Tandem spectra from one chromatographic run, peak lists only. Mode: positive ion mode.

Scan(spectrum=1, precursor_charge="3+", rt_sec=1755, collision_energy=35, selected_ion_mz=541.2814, mz=[1065.4114, 737.4774, 736.4964, 679.9756, 626.3322, 582.8726, 529.2693, 525.6320, 509.6740, 497.9875, 491.3367, 481.9964, 456.2001, 404.7606], i=[1, 2, 100, 5, 2, 3, 1, 5, 9, 3, 13, 1, 2, 1])

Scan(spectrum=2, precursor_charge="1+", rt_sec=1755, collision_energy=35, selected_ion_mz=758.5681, mz=[740.3345, 722.1238, 712.0491, 680.4673, 660.1973, 596.3847, 566.2090, 548.4266, 505.5598, 502.4509, 496.4370, 495.7982, 325.1971, 281.1882], i=[58, 72, 52, 49, 40, 61, 34, 30, 30, 100, 28, 33, 34, 53])

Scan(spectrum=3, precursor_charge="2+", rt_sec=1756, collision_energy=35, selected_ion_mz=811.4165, mz=[1222.5658, 1166.4919, 1165.5305, 1164.5822, 1066.5581, 802.0150, 793.6236, 788.4547, 737.4982, 736.7541, 722.7756, 680.9817, 680.2250, 666.1796], i=[9, 6, 17, 6, 8, 5, 11, 25, 36, 100, 14, 18, 54, 11])

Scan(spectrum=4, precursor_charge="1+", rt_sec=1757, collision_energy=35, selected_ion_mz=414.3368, mz=[397.2667, 396.3394, 345.9471, 271.2440, 213.2143, 161.1509], i=[2, 100, 3, 23, 2, 6])

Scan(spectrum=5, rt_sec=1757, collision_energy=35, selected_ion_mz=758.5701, mz=[739.9699, 737.0709, 732.2662, 714.2117, 700.3289, 596.2325, 577.9428, 575.3979, 525.1931, 502.4016, 499.6837, 496.1796, 478.4466, 412.9950], i=[49, 57, 35, 36, 35, 100, 31, 31, 39, 38, 48, 73, 45, 52])

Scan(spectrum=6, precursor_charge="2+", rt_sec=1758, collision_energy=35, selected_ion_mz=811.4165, mz=[1222.5682, 1166.5928, 1165.5228, 1164.5355, 1066.4482, 793.7469, 788.4877, 737.4391, 736.7476, 727.8387, 722.9330, 681.0392, 680.2105, 666.2297], i=[8, 6, 19, 10, 7, 11, 25, 39, 100, 5, 17, 17, 55, 17])

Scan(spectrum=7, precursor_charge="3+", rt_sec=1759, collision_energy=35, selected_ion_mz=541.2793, mz=[808.3970, 737.6526, 736.5226, 680.0430, 626.1828, 582.6445, 529.1291, 525.6906, 509.7128, 497.6683, 491.3821, 482.0380, 456.2037], i=[1, 1, 100, 4, 2, 2, 1, 5, 10, 3, 13, 2, 1])

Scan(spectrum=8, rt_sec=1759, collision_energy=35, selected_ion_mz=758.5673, mz=[740.4913, 731.1710, 729.7054, 727.6131, 698.2957, 596.3926, 578.3919, 565.3564, 558.6210, 502.2324, 478.2328, 461.3458, 281.1788, 267.2542], i=[71, 15, 51, 12, 20, 100, 48, 12, 49, 20, 55, 28, 31, 16])

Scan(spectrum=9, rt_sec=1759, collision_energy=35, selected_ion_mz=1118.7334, mz=[1100.5228, 1082.3843, 1074.6198, 955.9579, 920.3884, 907.0596, 774.5847, 681.7051, 540.1855], i=[73, 100, 7, 56, 37, 18, 16, 16, 24])

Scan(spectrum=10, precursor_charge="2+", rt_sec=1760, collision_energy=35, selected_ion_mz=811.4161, mz=[1222.5564, 1166.5415, 1165.5458, 1164.5518, 1066.4739, 793.6525, 789.0430, 788.3684, 736.9702, 728.1221, 722.9750, 680.4142, 666.9750, 666.1931], i=[7, 6, 13, 8, 5, 8, 5, 12, 100, 6, 11, 47, 6, 9])

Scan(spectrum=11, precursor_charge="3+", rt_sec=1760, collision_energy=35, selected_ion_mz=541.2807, mz=[737.4346, 736.5210, 680.0630, 626.2303, 582.6437, 525.7260, 509.6439, 497.7077, 491.3054, 482.1174], i=[2, 100, 5, 2, 2, 6, 9, 3, 13, 1])

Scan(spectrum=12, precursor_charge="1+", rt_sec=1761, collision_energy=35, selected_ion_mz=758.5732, mz=[740.2510, 672.6384, 628.9984, 619.2836, 596.3110, 595.1664, 578.6047, 575.5861, 572.6605, 520.1865, 502.2545, 496.0920, 471.9844, 329.2911], i=[19, 32, 53, 20, 100, 33, 35, 34, 21, 32, 88, 21, 24, 18])

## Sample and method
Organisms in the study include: Solanum lycopersicum, Solanum peruvianum, Solanum pennellii, Solanum galapagense
Acquired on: LTQ-FT (Thermo Fisher Scientific)
Run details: tissue: fruit; cultivar: LA1589; organism: Solanum pimpinellifolium
Dataset: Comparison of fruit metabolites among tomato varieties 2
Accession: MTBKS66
